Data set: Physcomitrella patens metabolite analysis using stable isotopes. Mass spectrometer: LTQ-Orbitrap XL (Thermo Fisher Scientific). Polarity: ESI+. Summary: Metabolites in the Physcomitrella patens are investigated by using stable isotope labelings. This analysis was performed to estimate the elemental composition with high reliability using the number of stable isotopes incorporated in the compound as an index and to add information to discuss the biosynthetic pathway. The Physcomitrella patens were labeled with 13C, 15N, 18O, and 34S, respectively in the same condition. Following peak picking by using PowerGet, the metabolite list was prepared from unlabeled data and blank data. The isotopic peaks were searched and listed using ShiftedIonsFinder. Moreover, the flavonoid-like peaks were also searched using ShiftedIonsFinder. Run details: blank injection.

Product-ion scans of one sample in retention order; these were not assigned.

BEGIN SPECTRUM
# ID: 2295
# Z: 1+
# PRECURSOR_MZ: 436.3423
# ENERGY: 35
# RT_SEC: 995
390.351 [12.1]
391.118 [100.0]
394.755 [2.4]
END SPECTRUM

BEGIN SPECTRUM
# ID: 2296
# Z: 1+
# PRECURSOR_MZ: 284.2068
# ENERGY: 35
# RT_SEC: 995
239.214 [100.0]
266.213 [3.1]
END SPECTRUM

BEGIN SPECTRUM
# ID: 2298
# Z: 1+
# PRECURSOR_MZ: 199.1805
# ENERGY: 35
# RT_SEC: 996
74.069 [70.0]
100.110 [22.5]
126.960 [2.5]
135.017 [2.4]
153.174 [3.5]
156.998 [3.6]
158.005 [100.0]
171.061 [2.8]
181.048 [20.6]
END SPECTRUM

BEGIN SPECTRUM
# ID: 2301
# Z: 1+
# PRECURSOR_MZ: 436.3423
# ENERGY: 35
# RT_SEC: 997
149.059 [4.0]
390.468 [25.5]
391.117 [100.0]
END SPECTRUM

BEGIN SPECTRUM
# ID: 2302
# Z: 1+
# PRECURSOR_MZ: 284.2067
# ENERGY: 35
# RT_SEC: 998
239.157 [100.0]
242.015 [2.4]
243.104 [2.5]
266.271 [4.2]
268.225 [3.2]
END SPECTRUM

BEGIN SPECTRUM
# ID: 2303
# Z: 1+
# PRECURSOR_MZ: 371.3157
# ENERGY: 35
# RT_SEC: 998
111.123 [15.2]
129.064 [97.3]
147.086 [80.0]
227.103 [4.0]
240.766 [48.6]
259.230 [100.0]
314.288 [7.8]
325.050 [8.6]
326.291 [4.1]
329.924 [10.5]
331.172 [4.6]
350.687 [7.0]
352.907 [13.8]
355.177 [52.3]
END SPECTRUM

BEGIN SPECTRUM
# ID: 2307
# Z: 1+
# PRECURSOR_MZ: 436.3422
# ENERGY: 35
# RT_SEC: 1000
390.943 [100.0]
END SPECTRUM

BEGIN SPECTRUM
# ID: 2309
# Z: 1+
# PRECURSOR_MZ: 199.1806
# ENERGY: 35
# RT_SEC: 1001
74.022 [75.8]
100.079 [33.3]
117.127 [7.1]
127.052 [2.7]
139.105 [2.8]
153.112 [3.8]
155.039 [2.0]
157.970 [100.0]
163.147 [6.3]
171.160 [2.4]
181.126 [31.2]
184.052 [5.5]
END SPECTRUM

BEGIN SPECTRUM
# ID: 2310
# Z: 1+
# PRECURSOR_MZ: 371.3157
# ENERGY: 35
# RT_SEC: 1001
111.086 [7.0]
129.051 [54.2]
147.008 [66.4]
241.079 [22.8]
258.994 [100.0]
311.360 [2.5]
325.135 [7.8]
326.367 [5.2]
329.897 [12.8]
334.809 [8.5]
350.136 [3.5]
353.197 [12.3]
355.124 [25.5]
361.808 [3.8]
END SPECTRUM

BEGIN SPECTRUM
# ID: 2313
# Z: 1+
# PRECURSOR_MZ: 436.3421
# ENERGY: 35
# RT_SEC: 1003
390.360 [12.5]
391.094 [100.0]
END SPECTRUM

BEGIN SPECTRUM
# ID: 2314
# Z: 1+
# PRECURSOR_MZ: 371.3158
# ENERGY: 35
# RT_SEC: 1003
111.126 [13.1]
129.009 [43.0]
147.073 [90.7]
239.836 [10.3]
240.950 [35.9]
259.064 [100.0]
325.313 [6.9]
328.152 [3.4]
329.746 [10.9]
335.388 [3.5]
352.752 [12.9]
355.098 [29.9]
356.168 [3.8]
357.087 [4.8]
END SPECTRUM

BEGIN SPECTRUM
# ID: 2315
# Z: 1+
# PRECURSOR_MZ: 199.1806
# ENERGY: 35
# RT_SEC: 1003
74.040 [85.3]
100.100 [29.9]
117.146 [7.9]
126.951 [2.9]
153.108 [2.7]
157.987 [100.0]
163.171 [4.2]
181.132 [30.7]
183.999 [3.3]
190.124 [2.9]
END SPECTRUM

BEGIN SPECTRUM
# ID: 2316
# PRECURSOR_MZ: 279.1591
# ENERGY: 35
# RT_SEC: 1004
139.148 [2.2]
149.134 [32.4]
167.062 [17.9]
201.169 [27.7]
202.030 [3.2]
204.896 [100.0]
221.226 [3.8]
233.154 [5.7]
236.903 [2.8]
237.899 [12.6]
251.291 [4.9]
261.296 [13.5]
263.123 [3.4]
264.022 [2.3]
END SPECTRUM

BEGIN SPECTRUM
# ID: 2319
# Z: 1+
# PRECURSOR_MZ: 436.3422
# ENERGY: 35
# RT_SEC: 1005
390.340 [6.3]
391.017 [100.0]
394.426 [2.5]
END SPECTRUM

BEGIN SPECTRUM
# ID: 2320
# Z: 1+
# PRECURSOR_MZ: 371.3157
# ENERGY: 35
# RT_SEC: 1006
111.118 [11.5]
129.028 [56.3]
147.081 [54.5]
240.133 [10.5]
240.936 [36.5]
259.182 [100.0]
297.040 [2.2]
326.095 [6.1]
330.028 [11.9]
334.974 [5.3]
343.021 [3.5]
347.767 [3.3]
352.873 [3.9]
355.144 [38.6]
END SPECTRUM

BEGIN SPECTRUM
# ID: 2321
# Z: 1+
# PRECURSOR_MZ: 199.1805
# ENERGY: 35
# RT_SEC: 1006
74.040 [70.7]
99.986 [26.7]
117.160 [6.2]
153.014 [6.1]
158.029 [100.0]
163.056 [6.9]
181.183 [22.4]
183.865 [2.8]
189.968 [2.2]
END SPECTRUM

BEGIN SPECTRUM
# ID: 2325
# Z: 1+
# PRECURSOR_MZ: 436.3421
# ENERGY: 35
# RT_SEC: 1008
149.152 [3.2]
390.355 [13.4]
391.137 [100.0]
394.999 [2.7]
END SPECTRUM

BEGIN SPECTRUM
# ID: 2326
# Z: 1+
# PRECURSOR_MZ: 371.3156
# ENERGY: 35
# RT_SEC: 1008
111.127 [4.9]
129.074 [44.5]
146.995 [53.1]
239.890 [3.2]
240.901 [40.7]
258.982 [100.0]
311.009 [3.1]
325.312 [6.6]
327.193 [2.8]
329.797 [12.2]
334.918 [4.2]
352.827 [10.3]
355.124 [23.0]
362.424 [4.5]
END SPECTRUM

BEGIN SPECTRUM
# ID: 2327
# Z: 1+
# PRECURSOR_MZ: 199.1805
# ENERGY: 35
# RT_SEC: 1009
74.106 [79.2]
100.008 [27.1]
117.035 [6.7]
127.109 [2.7]
153.111 [3.9]
157.969 [100.0]
163.163 [3.7]
181.133 [19.1]
184.080 [3.3]
END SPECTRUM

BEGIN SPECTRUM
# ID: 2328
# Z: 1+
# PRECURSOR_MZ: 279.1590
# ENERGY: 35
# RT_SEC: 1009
147.006 [3.4]
149.093 [34.3]
167.082 [16.8]
173.163 [2.9]
201.161 [22.3]
202.198 [4.2]
205.070 [100.0]
207.062 [3.7]
234.885 [2.5]
237.876 [18.6]
243.175 [6.5]
251.281 [2.8]
261.151 [10.1]
262.958 [5.7]
END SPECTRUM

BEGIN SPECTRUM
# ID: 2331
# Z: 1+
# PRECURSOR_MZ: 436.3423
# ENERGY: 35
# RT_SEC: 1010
149.039 [3.2]
391.123 [100.0]
END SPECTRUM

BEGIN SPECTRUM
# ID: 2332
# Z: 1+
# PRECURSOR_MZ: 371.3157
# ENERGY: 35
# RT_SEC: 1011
111.085 [11.3]
129.072 [52.2]
146.965 [47.7]
240.256 [11.3]
241.027 [39.9]
257.819 [2.5]
258.970 [100.0]
325.030 [4.3]
329.259 [7.3]
330.979 [3.2]
334.868 [3.5]
347.871 [3.6]
352.860 [8.2]
355.150 [33.5]
END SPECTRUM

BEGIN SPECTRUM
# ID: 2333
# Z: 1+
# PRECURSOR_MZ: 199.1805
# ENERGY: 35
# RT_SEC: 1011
74.033 [72.9]
100.033 [26.9]
111.042 [2.2]
117.084 [6.3]
127.072 [3.7]
139.163 [3.5]
153.088 [7.3]
157.996 [100.0]
163.099 [4.6]
181.153 [25.0]
184.000 [2.9]
189.937 [2.0]
END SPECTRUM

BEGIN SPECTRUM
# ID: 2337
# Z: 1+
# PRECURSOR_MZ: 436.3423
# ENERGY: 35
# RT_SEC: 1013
149.070 [2.8]
279.124 [2.7]
390.365 [12.8]
391.036 [100.0]
394.760 [2.0]
END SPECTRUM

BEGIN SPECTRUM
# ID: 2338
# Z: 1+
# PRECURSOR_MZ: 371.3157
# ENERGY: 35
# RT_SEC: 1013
111.126 [5.8]
129.084 [49.6]
146.950 [52.1]
240.867 [28.5]
259.003 [100.0]
325.183 [2.0]
327.188 [2.0]
330.037 [8.7]
347.720 [4.0]
353.071 [14.2]
355.146 [22.1]
359.196 [5.3]
361.935 [2.4]
END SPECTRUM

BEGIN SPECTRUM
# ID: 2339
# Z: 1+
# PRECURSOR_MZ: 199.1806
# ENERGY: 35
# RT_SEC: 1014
72.088 [2.0]
100.105 [21.9]
111.134 [2.5]
117.033 [3.9]
127.034 [3.1]
139.077 [2.5]
153.005 [3.0]
158.081 [100.0]
163.206 [2.8]
171.161 [3.1]
181.051 [19.1]
183.968 [2.7]
END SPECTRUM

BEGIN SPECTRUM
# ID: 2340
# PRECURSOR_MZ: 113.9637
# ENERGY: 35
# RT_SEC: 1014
55.012 [2.4]
69.881 [23.2]
73.085 [100.0]
82.002 [21.8]
83.912 [2.4]
86.114 [19.5]
95.898 [36.4]
98.989 [8.0]
101.890 [34.1]
105.048 [2.6]
END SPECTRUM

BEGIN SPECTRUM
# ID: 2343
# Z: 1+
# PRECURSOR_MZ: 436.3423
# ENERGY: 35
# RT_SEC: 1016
391.048 [100.0]
END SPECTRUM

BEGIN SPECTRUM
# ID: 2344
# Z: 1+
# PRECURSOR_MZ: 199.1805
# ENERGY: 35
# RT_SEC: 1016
72.045 [3.1]
100.096 [27.9]
117.092 [6.1]
139.084 [3.0]
153.121 [4.1]
157.956 [100.0]
163.043 [5.3]
181.008 [24.7]
183.924 [2.4]
END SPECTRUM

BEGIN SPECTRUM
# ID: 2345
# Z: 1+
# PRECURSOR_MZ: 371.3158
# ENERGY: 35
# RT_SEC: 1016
111.148 [11.3]
129.061 [78.1]
147.058 [72.9]
259.139 [100.0]
325.099 [3.8]
325.917 [3.1]
330.011 [2.3]
334.940 [3.8]
341.124 [4.2]
353.199 [2.1]
354.353 [2.7]
355.139 [44.2]
362.316 [9.2]
362.930 [3.8]
END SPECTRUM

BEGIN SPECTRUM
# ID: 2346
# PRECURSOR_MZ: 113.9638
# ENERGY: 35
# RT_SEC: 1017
54.978 [5.4]
70.919 [6.8]
73.069 [100.0]
83.903 [4.1]
91.121 [4.2]
99.029 [17.2]
112.117 [12.9]
END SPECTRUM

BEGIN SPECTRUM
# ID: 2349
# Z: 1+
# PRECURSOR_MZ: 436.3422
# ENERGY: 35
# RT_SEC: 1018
390.366 [16.9]
391.076 [100.0]
394.964 [4.2]
END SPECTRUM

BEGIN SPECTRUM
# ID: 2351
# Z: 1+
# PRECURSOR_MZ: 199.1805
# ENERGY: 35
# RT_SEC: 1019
74.047 [68.5]
100.076 [25.3]
117.136 [6.7]
127.029 [3.5]
139.091 [2.8]
153.071 [5.3]
157.066 [2.9]
157.993 [100.0]
163.095 [4.6]
181.107 [21.7]
END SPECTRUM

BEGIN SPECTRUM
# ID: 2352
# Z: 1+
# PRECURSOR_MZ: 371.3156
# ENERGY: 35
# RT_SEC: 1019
110.940 [2.3]
129.077 [56.3]
147.025 [59.8]
239.839 [3.3]
240.780 [29.2]
258.878 [100.0]
311.244 [2.6]
324.766 [7.4]
330.049 [13.2]
353.204 [10.6]
354.948 [32.3]
355.799 [3.9]
359.966 [3.6]
364.930 [4.7]
END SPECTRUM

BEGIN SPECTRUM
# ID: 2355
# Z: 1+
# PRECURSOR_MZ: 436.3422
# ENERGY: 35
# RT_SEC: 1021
279.003 [2.6]
391.172 [100.0]
418.014 [2.6]
END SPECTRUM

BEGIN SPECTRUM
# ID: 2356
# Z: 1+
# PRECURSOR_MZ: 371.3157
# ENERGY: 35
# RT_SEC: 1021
111.023 [19.8]
129.070 [68.6]
147.085 [64.3]
239.875 [3.7]
240.834 [60.0]
259.182 [100.0]
308.952 [4.0]
323.013 [4.0]
329.864 [6.2]
350.992 [5.1]
352.884 [12.2]
353.880 [5.4]
355.013 [37.6]
355.978 [6.2]
END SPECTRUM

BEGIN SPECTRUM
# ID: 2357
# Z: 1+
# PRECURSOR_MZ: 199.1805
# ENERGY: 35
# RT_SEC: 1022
72.007 [2.5]
74.041 [70.5]
100.057 [22.4]
117.138 [7.3]
126.962 [2.8]
138.948 [3.7]
153.113 [6.1]
157.973 [100.0]
162.994 [3.6]
181.140 [16.8]
END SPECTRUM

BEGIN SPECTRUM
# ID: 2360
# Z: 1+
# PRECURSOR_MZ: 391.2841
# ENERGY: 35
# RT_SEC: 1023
149.039 [100.0]
150.121 [4.4]
166.987 [28.3]
278.946 [38.0]
279.930 [3.6]
END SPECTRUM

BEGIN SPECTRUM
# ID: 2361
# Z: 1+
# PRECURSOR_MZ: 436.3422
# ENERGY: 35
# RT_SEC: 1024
149.079 [2.1]
390.385 [11.6]
391.107 [100.0]
418.303 [2.5]
420.977 [2.8]
END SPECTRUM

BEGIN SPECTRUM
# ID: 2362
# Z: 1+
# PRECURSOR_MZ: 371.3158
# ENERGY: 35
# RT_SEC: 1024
111.146 [10.0]
129.090 [55.5]
146.946 [42.3]
241.044 [23.9]
258.990 [100.0]
311.040 [2.6]
329.895 [6.1]
334.989 [4.8]
340.847 [3.0]
352.861 [7.6]
353.723 [2.1]
355.171 [32.4]
END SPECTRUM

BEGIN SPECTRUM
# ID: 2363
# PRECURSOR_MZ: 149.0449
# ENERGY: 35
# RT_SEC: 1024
93.121 [2.5]
107.139 [2.6]
121.155 [6.8]
131.111 [3.1]
133.112 [100.0]
END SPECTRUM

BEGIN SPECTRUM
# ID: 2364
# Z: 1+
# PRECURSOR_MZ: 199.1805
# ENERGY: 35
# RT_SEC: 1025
72.010 [2.9]
100.067 [22.1]
117.137 [7.4]
139.126 [2.2]
157.994 [100.0]
163.068 [4.8]
181.170 [21.7]
END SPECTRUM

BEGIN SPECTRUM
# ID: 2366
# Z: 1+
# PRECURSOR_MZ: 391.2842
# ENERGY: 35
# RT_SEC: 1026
149.039 [100.0]
150.175 [5.0]
167.101 [23.8]
260.098 [10.5]
260.773 [11.2]
278.931 [36.8]
279.975 [3.6]
349.944 [3.2]
372.766 [2.2]
END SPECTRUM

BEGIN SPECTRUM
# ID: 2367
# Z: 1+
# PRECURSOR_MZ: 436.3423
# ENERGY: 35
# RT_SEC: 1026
149.087 [2.7]
390.396 [12.2]
391.009 [100.0]
END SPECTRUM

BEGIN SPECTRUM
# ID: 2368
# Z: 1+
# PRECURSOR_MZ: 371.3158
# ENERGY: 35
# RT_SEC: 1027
111.113 [20.9]
129.071 [53.0]
147.065 [49.0]
239.938 [7.6]
240.857 [40.3]
258.978 [100.0]
277.244 [2.4]
284.353 [2.2]
311.236 [2.9]
312.985 [2.0]
324.904 [6.9]
334.742 [2.2]
353.060 [10.7]
355.189 [35.1]
END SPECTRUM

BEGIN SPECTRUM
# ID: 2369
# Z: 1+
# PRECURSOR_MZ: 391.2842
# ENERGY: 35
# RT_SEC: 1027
149.034 [100.0]
150.033 [62.6]
167.056 [22.6]
168.070 [7.9]
260.865 [18.4]
261.743 [19.1]
278.985 [36.0]
280.064 [37.9]
346.182 [5.3]
347.073 [16.8]
351.046 [9.8]
373.963 [6.1]
374.931 [4.9]
379.987 [6.6]
END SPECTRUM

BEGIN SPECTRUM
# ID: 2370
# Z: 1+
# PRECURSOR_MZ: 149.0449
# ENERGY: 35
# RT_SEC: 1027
121.011 [6.6]
133.113 [100.0]
END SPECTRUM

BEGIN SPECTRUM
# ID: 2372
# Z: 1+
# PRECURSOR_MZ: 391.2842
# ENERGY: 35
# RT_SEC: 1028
149.022 [100.0]
150.082 [4.5]
167.091 [18.3]
259.718 [5.7]
278.946 [39.6]
349.048 [2.0]
350.023 [2.1]
END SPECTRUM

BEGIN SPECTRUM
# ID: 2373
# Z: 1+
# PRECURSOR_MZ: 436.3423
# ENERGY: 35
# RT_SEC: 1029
390.482 [18.2]
391.159 [100.0]
417.986 [2.8]
END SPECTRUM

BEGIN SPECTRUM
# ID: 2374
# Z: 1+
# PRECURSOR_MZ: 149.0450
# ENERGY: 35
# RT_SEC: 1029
107.027 [2.6]
121.031 [5.1]
132.970 [100.0]
END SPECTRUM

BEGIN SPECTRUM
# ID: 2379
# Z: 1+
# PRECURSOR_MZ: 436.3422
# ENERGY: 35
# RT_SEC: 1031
391.020 [100.0]
417.759 [3.9]
END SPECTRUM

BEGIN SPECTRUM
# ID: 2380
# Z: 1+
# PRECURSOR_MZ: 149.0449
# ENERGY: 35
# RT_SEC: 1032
132.977 [100.0]
END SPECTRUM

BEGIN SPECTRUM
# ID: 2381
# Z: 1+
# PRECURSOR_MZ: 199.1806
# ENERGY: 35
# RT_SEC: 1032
74.021 [100.0]
100.111 [36.6]
117.154 [8.5]
126.968 [3.5]
139.142 [2.0]
140.821 [2.1]
155.016 [2.1]
157.936 [92.2]
178.184 [2.3]
179.111 [2.6]
181.001 [28.2]
183.982 [3.2]
END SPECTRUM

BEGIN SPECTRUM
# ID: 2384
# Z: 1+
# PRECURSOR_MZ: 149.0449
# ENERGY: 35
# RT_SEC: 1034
108.970 [4.4]
121.010 [2.2]
133.024 [100.0]
134.094 [11.8]
END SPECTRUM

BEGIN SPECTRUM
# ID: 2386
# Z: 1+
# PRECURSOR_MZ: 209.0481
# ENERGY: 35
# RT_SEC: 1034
191.096 [8.4]
192.993 [100.0]
195.034 [2.1]
207.057 [22.8]
END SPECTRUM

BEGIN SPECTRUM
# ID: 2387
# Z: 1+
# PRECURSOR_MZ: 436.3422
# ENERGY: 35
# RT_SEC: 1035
149.155 [3.4]
390.920 [100.0]
417.993 [2.7]
420.829 [2.2]
END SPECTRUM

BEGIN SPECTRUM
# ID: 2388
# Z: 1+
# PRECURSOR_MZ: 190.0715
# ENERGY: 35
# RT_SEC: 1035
145.041 [3.7]
149.103 [100.0]
172.119 [9.6]
175.025 [6.3]
END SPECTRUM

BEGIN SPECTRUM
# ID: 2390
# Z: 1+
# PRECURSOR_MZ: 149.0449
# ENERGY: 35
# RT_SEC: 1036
108.918 [5.4]
133.043 [100.0]
134.077 [12.0]
END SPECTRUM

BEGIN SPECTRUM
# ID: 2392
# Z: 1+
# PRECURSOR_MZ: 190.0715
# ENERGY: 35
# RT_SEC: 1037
120.117 [2.2]
149.024 [100.0]
169.175 [6.7]
171.988 [12.1]
175.030 [7.6]
END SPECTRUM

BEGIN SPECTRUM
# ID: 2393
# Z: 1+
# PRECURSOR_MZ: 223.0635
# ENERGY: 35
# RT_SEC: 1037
183.857 [6.0]
207.147 [3.1]
208.237 [5.8]
209.106 [100.0]
211.028 [12.8]
END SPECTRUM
